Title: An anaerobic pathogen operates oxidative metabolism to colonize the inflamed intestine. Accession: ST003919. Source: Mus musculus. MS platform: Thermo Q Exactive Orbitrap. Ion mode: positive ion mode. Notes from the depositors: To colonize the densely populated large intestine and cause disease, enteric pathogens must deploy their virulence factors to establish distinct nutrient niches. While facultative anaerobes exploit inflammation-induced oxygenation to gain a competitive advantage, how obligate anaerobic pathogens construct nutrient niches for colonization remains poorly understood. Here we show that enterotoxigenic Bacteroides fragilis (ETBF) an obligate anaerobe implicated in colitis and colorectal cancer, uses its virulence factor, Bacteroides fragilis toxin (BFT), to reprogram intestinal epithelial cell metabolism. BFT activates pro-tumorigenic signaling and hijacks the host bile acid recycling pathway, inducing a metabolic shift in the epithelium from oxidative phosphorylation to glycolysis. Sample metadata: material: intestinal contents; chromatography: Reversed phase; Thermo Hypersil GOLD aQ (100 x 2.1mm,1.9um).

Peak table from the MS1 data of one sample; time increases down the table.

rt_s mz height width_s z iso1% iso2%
309 229.1185 3.2e6 3 1 11 -
309 344.1453 1.8e6 4 1 18 -
309 118.0862 1.8e6 4 - - -
309 336.6712 1.8e6 4 2 37 -
311 118.0862 1.9e6 2 - - -
311 403.2552 1.5e6 3 1 20 -
312 235.6706 2.6e6 3 2 26 -
312 470.3339 1.3e6 3 1 25 4
312 382.1609 1.3e6 3 1 19 -
312 304.1504 2.3e6 3 1 12 -
312 692.3726 8.7e5 2 1 36 -
312 346.6900 3.1e6 3 2 35 -
312 207.1017 2.3e6 3 1 12 -
312 118.0862 1.8e6 2 - - -
312 509.1881 1.4e6 6 - - -
313 231.1704 2.1e6 1 - - -
313 413.1416 1.7e6 3 1 17 -
314 344.1816 9.7e5 3 1 16 -
315 305.0769 7.9e6 3 1 15 1
315 231.1705 5.3e6 2 1 12 -
315 209.1385 1.1e6 1 - - -
316 624.2148 2.7e6 3 1 27 6
316 209.1385 1.3e6 2 1 11 -
316 416.7423 1.3e6 3 2 42 -
316 453.2093 1.3e6 3 2 49 -
316 566.2569 1.2e6 3 2 50 -
317 395.1926 1.6e6 3 1 21 -
317 435.2402 1.2e6 4 2 43 -
317 467.2501 8.7e5 2 1 23 -
317 453.2343 3.5e6 3 1 23 3
318 265.1434 7.2e6 1 1 16 2
318 467.1888 2.6e6 3 1 23 4
318 362.1920 1.1e6 3 1 16 -
318 445.2068 1.0e6 3 1 21 -
318 362.1557 9.8e5 3 1 16 -
318 281.1496 1.8e6 3 1 17 -
318 427.1963 1.3e6 3 1 21 -
319 501.2079 1.8e6 3 1 23 4
319 396.1402 2.5e6 3 1 19 3
319 447.7502 1.9e6 4 2 49 -
319 118.0862 1.9e6 6 - - -
319 433.1341 1.0e6 2 1 16 -
320 337.1618 1.1e6 3 1 15 -
321 324.1555 5.6e6 3 1 16 1
321 118.0862 1.9e6 8 - - -
321 281.1133 6.0e6 3 1 16 -
321 295.1654 2.3e6 3 1 16 -
321 375.1875 9.2e5 3 1 20 -
322 265.1548 8.6e6 3 1 15 1
324 362.1558 4.8e6 4 1 15 2
324 429.2346 1.3e6 3 1 20 15
324 462.2335 1.2e6 3 1 24 -
326 147.0442 3.6e6 2 1 9 -
326 263.1392 4.1e6 3 1 16 -
326 374.1083 2.1e6 3 1 15 3
326 357.0816 1.2e6 3 1 18 -
326 548.2566 1.2e6 3 1 22 4
328 300.2018 4.0e6 3 1 14 -
328 283.1752 8.8e5 3 1 13 -
328 248.1031 1.7e6 3 1 14 -
328 118.0862 1.9e6 2 - - -
328 426.2109 1.1e6 3 2 53 -
329 433.2295 2.1e6 3 1 17 3
329 307.6973 1.1e6 3 2 34 -
330 349.1507 1.3e6 3 1 19 -
332 118.0862 1.9e6 4 - - -
333 288.1078 8.4e6 3 1 13 1
333 341.6796 1.5e6 2 2 34 -
333 293.0631 9.9e5 3 1 13 -
334 351.2187 8.8e5 2 2 26 -
334 396.1402 2.2e6 3 1 16 2
335 389.2393 1.1e6 3 1 21 -
335 343.1612 9.1e5 3 1 18 -
335 265.1547 3.6e6 3 1 15 -
336 488.7279 8.1e6 3 2 48 -
336 346.2336 9.8e5 3 1 17 -
336 85.0846 1.2e6 2 - - -
338 300.1919 1.7e6 3 1 16 -
338 334.2125 1.4e6 3 1 19 -
338 285.1082 1.2e6 3 1 15 -
338 469.2281 1.0e6 6 3 80 -
339 208.0606 3.5e6 1 - - -
339 118.0862 1.9e6 1 - - -
339 286.1398 3.9e6 3 1 13 -
340 376.1714 1.3e6 3 1 14 -
340 419.1523 1.0e6 3 1 19 -
341 536.2934 1.1e6 3 2 51 -
341 295.1289 7.8e6 3 1 15 -
341 316.1503 1.0e6 3 - - -
341 162.0550 3.7e6 3 1 12 -
341 190.0500 9.6e5 3 1 10 -
341 230.0425 2.5e6 3 1 12 -
342 263.1425 1.0e6 3 1 13 5
344 118.0862 1.8e6 4 - - -
344 378.1296 1.0e6 3 - - -
344 387.1915 9.8e5 3 1 21 -
344 436.1451 1.1e6 3 1 18 3
345 419.1184 1.1e6 3 1 22 -
345 130.1592 2.2e6 3 1 9 -
346 401.2032 1.3e6 6 1 17 -
348 118.0862 1.7e6 1 - - -
350 254.1024 1.7e6 3 1 14 -
350 247.1078 9.9e5 4 - - -
351 310.1471 1.9e6 3 1 17 6
351 342.1758 1.9e6 3 1 14 -
352 263.1026 1.3e6 3 1 15 -
352 245.1860 5.9e6 3 1 14 -
353 520.2979 8.6e5 3 1 23 -
354 341.6978 9.1e5 3 2 35 -
354 469.2406 1.2e6 3 2 45 -
355 448.2190 1.6e6 3 1 24 3
355 222.0762 1.9e6 3 1 13 -
355 428.7481 1.7e6 3 2 41 -
355 147.0441 1.7e6 3 1 10 -
355 570.3247 1.4e6 3 1 25 6
355 501.7461 1.1e6 3 2 47 -
356 334.2124 1.2e6 3 1 19 -
358 316.2231 1.5e6 3 1 15 -
359 433.7220 1.9e6 3 2 45 -
359 586.2892 2.9e6 2 2 53 -
359 391.1951 2.2e6 3 3 59 -
359 422.7573 1.6e6 3 2 38 -
359 118.0862 1.9e6 12 - - -
359 346.1973 9.5e5 2 1 18 -
360 467.2502 1.0e6 3 1 23 7
360 504.7353 1.2e6 9 - - -
361 295.1654 2.1e6 3 1 16 -
361 384.1864 1.4e6 3 1 18 -
362 396.1403 2.0e6 6 1 19 2
362 118.0862 1.8e6 3 - - -
362 215.0817 9.3e5 6 1 13 -
362 360.2128 1.5e6 3 1 16 -
364 217.0973 1.5e6 1 - - -
364 330.1659 9.6e5 3 1 16 -
365 217.0973 2.5e6 3 1 13 -
365 288.1918 1.1e6 3 1 15 -
366 118.0862 1.9e6 3 - - -
366 409.2156 1.6e6 3 1 24 5
366 404.1929 1.3e6 3 1 22 -
366 455.2137 9.3e5 3 1 22 -
367 118.0862 1.8e6 2 - - -
369 578.2799 1.1e6 41 - - -
369 444.2817 9.0e5 3 1 23 -
369 410.1558 8.5e5 3 1 17 -
370 118.0862 1.8e6 5 - - -
370 345.2133 1.3e6 3 1 16 -
370 344.2279 2.0e6 3 1 15 -
371 556.2978 2.6e6 18 1 24 -
372 346.1973 1.3e6 3 1 18 -
372 427.7059 9.3e5 3 2 41 -
373 565.1766 7.6e6 2 1 25 6
373 587.1585 4.6e6 3 1 28 6
373 300.1554 9.0e5 3 1 15 -
373 468.2329 1.5e6 3 2 51 -
374 348.8782 1.4e6 3 3 59 -
374 522.8139 1.2e6 3 2 58 -
374 433.1342 9.0e6 3 1 19 3
374 455.1161 5.0e6 3 1 20 4
374 318.2024 9.5e5 3 1 16 -
375 118.0862 1.8e6 6 - - -
376 261.1446 1.5e6 3 1 13 -
376 265.1547 1.6e6 3 1 15 -
377 401.7371 1.0e6 3 2 35 -
377 393.1516 1.5e6 3 1 18 -
378 359.2288 1.2e6 3 1 16 -
378 550.2509 9.0e5 3 1 29 -
380 362.2172 1.3e6 3 1 19 9
380 289.1394 1.4e6 3 1 13 -
380 189.1486 1.3e6 3 1 10 -
381 377.1456 1.2e6 3 1 20 -
382 245.1861 3.5e6 3 1 13 -
382 118.0862 1.8e6 2 - - -
382 510.2541 1.5e6 3 2 53 -
383 306.1184 1.2e6 3 1 13 -
383 433.1974 1.0e6 4 2 43 -
383 320.1242 3.0e6 3 1 17 -
384 118.0862 1.7e6 2 - - -
385 660.2262 8.8e5 3 1 35 7
386 231.1130 9.9e5 3 1 13 -
386 345.2134 1.3e6 3 1 17 -
387 263.1391 8.6e5 44 - - -
388 493.2811 1.4e6 3 1 28 5
388 324.1112 1.0e6 3 1 14 5
388 244.1545 9.7e5 3 1 13 -
389 227.1279 2.6e6 3 1 13 -
391 345.2133 8.7e5 3 1 19 -
391 451.2531 1.5e6 2 2 42 -
391 318.2024 1.4e6 5 1 10 -
391 401.2032 1.1e6 12 - - -
391 288.1918 1.3e6 3 1 13 -
392 253.6580 9.9e5 3 2 32 -
392 118.0862 1.8e6 3 - - -
393 360.2129 1.0e6 3 1 21 -
393 472.2643 1.4e6 3 2 48 -
393 359.2289 2.2e6 3 1 20 -
394 595.1661 8.9e5 3 1 33 7
395 118.0862 1.9e6 3 - - -
395 243.1341 2.7e6 3 1 12 -
396 229.0974 2.1e6 3 1 15 -
397 622.3560 2.3e6 3 1 32 6
